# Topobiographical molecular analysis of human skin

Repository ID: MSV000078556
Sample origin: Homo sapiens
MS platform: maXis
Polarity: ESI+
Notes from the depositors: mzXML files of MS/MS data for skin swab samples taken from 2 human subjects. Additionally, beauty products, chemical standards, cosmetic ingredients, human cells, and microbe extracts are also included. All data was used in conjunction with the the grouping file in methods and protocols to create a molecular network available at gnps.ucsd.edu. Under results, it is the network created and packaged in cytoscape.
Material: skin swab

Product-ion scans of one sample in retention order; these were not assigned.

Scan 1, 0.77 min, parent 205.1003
strong (>30%): 188.071 146.060
medium (5-30%): 189.075 188.133 159.094 145.932 144.081 143.072 130.065 129.057 118.065 117.057 115.053 97.967
weak (<5%): 186.959 185.013 183.017 181.953 170.119 163.941 155.990 153.098 131.073 111.045 110.859 105.935

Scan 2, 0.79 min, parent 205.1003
strong (>30%): 188.070 146.059 118.063
medium (5-30%): 189.074 170.061 169.091 169.016 159.098 152.113 147.066 144.082 143.995 143.071 142.069 141.057 139.076 132.105 132.037 130.065 129.054 126.059 122.095 117.058 115.054 113.056 101.061

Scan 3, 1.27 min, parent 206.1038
strong (>30%): 189.074 188.071
medium (5-30%): 187.003 181.947 159.091 148.067 147.062 146.061 144.078 143.072 132.079 124.972 118.066 117.058 117.024 116.063 115.054 113.034 91.052
weak (<5%): 190.072 158.005 145.922 145.078 128.957 105.071 96.962

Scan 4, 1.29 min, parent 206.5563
strong (>30%): 188.070 146.059
medium (5-30%): 189.074 187.956 186.958 173.952 170.061 160.093 159.092 144.082 143.998 143.109 143.074 120.072 118.067 117.933 115.052
weak (<5%): 190.075

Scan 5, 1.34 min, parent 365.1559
strong (>30%): 358.230 300.932 292.086 287.844 277.055 272.042 267.171 150.031

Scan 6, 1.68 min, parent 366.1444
strong (>30%): 366.141
medium (5-30%): 364.200 347.923 344.214 325.347 323.124 320.164 301.146 296.239 251.173 222.973 142.995

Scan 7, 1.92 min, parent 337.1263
strong (>30%): 335.166 326.061 309.043 278.132 251.079 223.101 125.106

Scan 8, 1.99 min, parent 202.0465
strong (>30%): 175.037 165.096 163.010 157.860 154.086 145.932 145.004 143.996 143.057 137.090 131.061 128.168 123.076 115.974 105.070

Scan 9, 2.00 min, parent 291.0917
strong (>30%): 139.039 123.045
medium (5-30%): 276.107 268.978 259.022 258.073 257.007 251.085 233.071 233.036 233.005 230.144 226.117 207.065 201.115 187.060 185.083 169.044 165.054 157.017 153.056 151.041 147.044 145.030 143.050 140.041 124.050 119.047 109.062 97.031

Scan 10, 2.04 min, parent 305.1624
strong (>30%): 305.158
medium (5-30%): 285.273 245.116 204.009 168.967 152.081 152.061 138.062 137.059
weak (<5%): 303.163 288.090 286.288 274.026 271.082 248.034 221.044 187.136 161.129 151.912 130.066 123.039 122.035 112.077 94.038 82.009

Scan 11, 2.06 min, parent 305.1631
strong (>30%): 137.060
medium (5-30%): 303.087 285.273 285.116 278.112 273.118 267.032 251.130 249.041 244.138 236.952 235.129 234.995 211.120 205.118 199.025 193.098 185.078 176.014 169.089 162.102 158.976 142.076 138.064 130.089 122.037 105.033 96.070

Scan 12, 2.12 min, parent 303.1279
strong (>30%): 137.059
medium (5-30%): 287.278 285.268 285.149 284.179 283.175 279.989 267.129 260.249 255.063 253.092 252.103 247.050 238.083 230.074 227.290 213.052 208.877 205.101 201.019 171.101 152.060 144.076 139.055 138.063 134.090 123.039 122.035 120.058 109.064 94.042

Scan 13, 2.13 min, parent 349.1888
strong (>30%): 349.185 185.080
medium (5-30%): 347.133 331.135 295.183 266.136 259.166 258.923 227.089 211.055 203.036 202.136 186.085 163.004 161.993 154.063 153.054 147.053 139.040 126.064 125.060 120.061 115.073 110.038 109.027 97.993 95.013

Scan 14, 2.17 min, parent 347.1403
strong (>30%): 185.081
medium (5-30%): 347.140 341.152 233.109 224.115 223.134 213.165 209.118 205.044 201.119 187.108 186.083 177.111 171.093 170.058 165.072 158.092 157.087 155.064 155.045 154.059 153.055 143.109 141.090 140.958 140.039 139.041 135.047 134.087 127.043 125.060 111.042 110.070 110.036
weak (<5%): 328.195

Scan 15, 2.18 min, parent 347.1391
strong (>30%): 185.081
medium (5-30%): 328.204 327.199 284.179 277.076 269.073 268.072 251.053 229.134 186.086 177.980 155.067 154.060 153.055 140.048 139.040 134.090 133.085 127.038 125.061 125.021 74.948
weak (<5%): 329.679 259.134 239.149 187.093 177.116 170.058 155.040 147.053 138.027 123.044 111.044 109.033 105.033 94.040

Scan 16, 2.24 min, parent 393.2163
strong (>30%): 391.169 378.173 377.331 373.121 371.100 356.106 320.044 310.043 296.140 235.105 214.116 213.108 211.147 209.075 195.105 190.044 188.109 170.044 156.076 151.016 149.021 133.085

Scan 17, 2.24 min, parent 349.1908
strong (>30%): 185.079
medium (5-30%): 341.255 329.214 302.175 284.055 277.181 255.101 253.092 248.148 205.013 197.055 186.079 184.006 182.072 179.026 177.166 170.055 162.036 154.063 153.057 146.961 139.041 133.097 123.064 97.035 94.038

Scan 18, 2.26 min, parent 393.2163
strong (>30%): 372.235 349.189 333.063 324.179 296.151 263.054 257.081 231.119 209.078 207.113 201.021 199.185 195.104 195.012 158.092 149.025 114.087 112.083

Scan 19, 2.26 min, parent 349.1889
strong (>30%): 349.185 185.081
medium (5-30%): 331.070 315.098 297.051 293.215 273.112 245.094 243.066 219.113 214.122 209.081 186.084 172.137 154.060 153.060 151.095 139.045 135.098 125.057 118.048
weak (<5%): 347.169 281.094 253.083 247.034 221.097 187.079 167.071 151.041 133.090 95.015

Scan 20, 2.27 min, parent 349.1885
strong (>30%): 349.184
medium (5-30%): 188.114 186.084 185.080
weak (<5%): 347.224 347.178 347.123 341.244 332.127 330.781 330.185 325.164 257.096 253.090 251.091 239.084 238.101 231.107 221.081 216.104 212.073 211.081 193.137 179.034 153.055 150.089 145.061 137.101 136.074 128.065 127.054 125.062 121.036 116.069 112.070 111.046

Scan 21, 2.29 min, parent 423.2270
strong (>30%): 407.172 367.162 361.168 357.204 354.208 354.118 313.131 303.888 291.090 237.041 224.091 213.116 209.155 207.108 193.087 184.067 166.093 137.057

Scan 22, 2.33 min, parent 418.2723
strong (>30%): 402.239 401.238
medium (5-30%): 416.200 403.241 385.160 382.080 357.216 355.155 343.167 342.298 327.146 327.042 313.188 301.091 251.139 239.147 233.138 207.121 195.125 189.113 184.119 181.048 177.111 175.092 167.035 163.045 151.080 149.058 149.022 145.088 133.086 131.070 121.036 113.070 110.072 109.066

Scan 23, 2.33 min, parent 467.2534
strong (>30%): 467.247
medium (5-30%): 465.282 465.158 464.785 443.161 424.237 376.127 320.139 284.152 284.102 281.101 275.123 267.129 263.137 257.128 241.065 230.113 225.073 213.115 145.049 142.010 139.012 123.046 120.082
weak (<5%): 279.113

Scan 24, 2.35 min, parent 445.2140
strong (>30%): 266.146 265.143
medium (5-30%): 445.219 443.216 443.149 429.252 424.896 410.098 397.181 360.122 355.732 352.022 329.188 302.099 283.151 267.145 249.116 248.125 247.133 235.130 223.128 199.108 193.083 187.110 177.105 175.070 173.093 171.116 157.099 144.060 135.081 133.084 131.084 119.089 114.106 91.060

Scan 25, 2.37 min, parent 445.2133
strong (>30%): 265.144
medium (5-30%): 443.145 425.167 384.217 368.245 344.015 332.193 330.969 319.994 315.108 295.175 278.902 266.147 247.132 231.092 217.123 215.120 199.112 195.882 193.923 181.054 177.113 169.094 167.101 167.027 159.119 159.080 153.073 147.082 137.062 133.085 131.088 129.079 121.098 114.062 95.086

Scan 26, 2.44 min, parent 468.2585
strong (>30%): 453.140 418.983 387.094 332.073 312.189 307.943 307.081 287.153 283.084 268.010 267.161 265.146 248.113 247.100 225.095 213.110 199.070 186.131 184.067 171.106 140.060 134.055 115.004 113.070

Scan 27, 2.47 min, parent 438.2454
strong (>30%): 438.240
medium (5-30%): 436.719 436.210 419.113 407.156 385.145 374.063 367.196 357.681 322.085 313.075 308.204 308.131 263.147 259.096 218.067 216.078 177.050

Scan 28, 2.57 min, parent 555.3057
strong (>30%): 555.299
medium (5-30%): 552.979 499.201 467.167 450.086 441.201 398.148 385.110 371.204 365.130 344.007 331.012 323.088 309.125 271.110 261.126 247.029 241.096 231.061 213.045 193.082 163.025 152.044
weak (<5%): 553.249

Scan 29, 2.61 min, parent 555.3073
strong (>30%): 555.300
medium (5-30%): 384.108 383.122 379.171 379.088 343.096 270.179 255.022 249.069 238.107 229.071 196.060 181.050 167.070 157.062 129.971 121.063
weak (<5%): 469.124 383.200 231.052 229.148 229.011 213.050 199.060 193.085 154.061 153.061 140.044 120.997

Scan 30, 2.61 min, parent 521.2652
strong (>30%): 518.208 503.769 501.277 498.487 460.705 354.140 344.074 330.199 321.161 309.036 307.134 297.143 293.137 284.072 268.098 262.132 258.124 250.147 244.096 239.108 231.054 221.113 213.116 211.101 210.059 207.082 206.113 198.084 179.079 179.023 172.070 166.088 151.042 141.061 140.086 92.057

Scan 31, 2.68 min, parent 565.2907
strong (>30%): 565.283
medium (5-30%): 563.139 553.732 365.083 350.163 337.105 181.050
weak (<5%): 563.270 562.930 556.820 538.078 504.309 501.282 487.670 486.762 484.173 467.176 406.107 387.180 370.182 365.145 338.111 325.088 322.117 301.094 281.133 272.127 271.151 271.095 269.138 264.138 260.047 193.087 174.068 166.084 125.070

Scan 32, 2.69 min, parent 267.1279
strong (>30%): 249.112
medium (5-30%): 265.134 251.119 250.113 233.148 231.108 222.122 221.118 221.033 219.099 218.137 205.144 191.103 187.072 185.116 185.053 175.063 173.062 170.070 165.085 160.083 159.084 158.068 157.905 156.086 151.034 143.088 142.091 139.116 131.086 123.081 114.043 109.054 105.074 101.061 96.064

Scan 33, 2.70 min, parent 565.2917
strong (>30%): 565.284
medium (5-30%): 563.135
weak (<5%): 563.355 562.320 547.255 546.324 543.641 519.010 509.910 391.177 365.135 348.117 321.139 310.191 213.116 201.089 199.056 181.048

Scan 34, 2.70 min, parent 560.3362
strong (>30%): 543.301
medium (5-30%): 557.444 545.310 544.303 500.285 499.264 455.249 437.237 407.056 363.222 362.204 349.178 343.121 329.163 311.105 305.155 293.049 287.147 283.165 247.112 241.164 239.153 221.140 199.058 196.122 195.132 189.130 181.052 171.070 155.072 153.054 137.062 133.086 126.059 119.050 111.048

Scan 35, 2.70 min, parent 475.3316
strong (>30%): 475.325
medium (5-30%): 473.722 473.276 459.276 446.256 430.006 410.239 397.229 396.678 337.081 302.141 294.122 290.973 287.049 279.140 265.138 247.031 210.074 179.074 177.111 138.058
weak (<5%): 457.345

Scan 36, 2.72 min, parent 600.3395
strong (>30%): 600.334 289.069 154.025 147.068
medium (5-30%): 598.378 597.365 587.324 582.638 562.478 511.006 494.194 481.189 478.963 464.545 457.064 435.123 416.176 391.130 337.099 313.096 292.130 290.075 283.155 257.151 256.988 251.129 251.056 249.127 215.144 205.044 202.142 187.033 129.057 99.049

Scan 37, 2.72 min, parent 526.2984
strong (>30%): 526.291 267.158 181.048
medium (5-30%): 450.181 394.732 376.694 349.219 343.095 339.930 320.115 313.089 311.105 305.040 284.153 283.084 275.093 271.065 268.102 266.090 249.161 236.961 225.113 220.115 219.107 201.089 199.081 187.082 185.080 182.054 163.040 158.070 157.097 151.039 148.002 123.046 106.052

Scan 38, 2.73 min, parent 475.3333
strong (>30%): 473.192 460.296 459.285 458.318 457.378 457.325 455.211 441.297 428.115 383.091 347.697 326.162 303.095 297.150 292.130 289.171 267.002 213.093 207.082 188.068 181.094 165.039 122.056

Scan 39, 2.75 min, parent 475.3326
strong (>30%): 457.320 440.219 438.199 429.151 427.914 422.261 397.034 372.235 316.157 298.176 298.150 297.145 279.129 277.056 271.121 268.154 247.069 237.087 230.023 229.026 207.138 189.093 181.047 177.112 173.096 136.088 127.095
medium (5-30%): 473.188 417.180

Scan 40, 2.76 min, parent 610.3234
strong (>30%): 598.806 597.347 373.037 365.133 333.208 304.051 303.048 281.121 271.065 267.162
medium (5-30%): 608.308 607.424 591.168 573.151 564.497 543.307 509.151 494.291 466.105 439.115 413.758 384.201 375.071 327.179 299.011 283.151 263.128 249.004 229.056 191.095 147.060 145.052 138.128 132.112 117.069 116.071
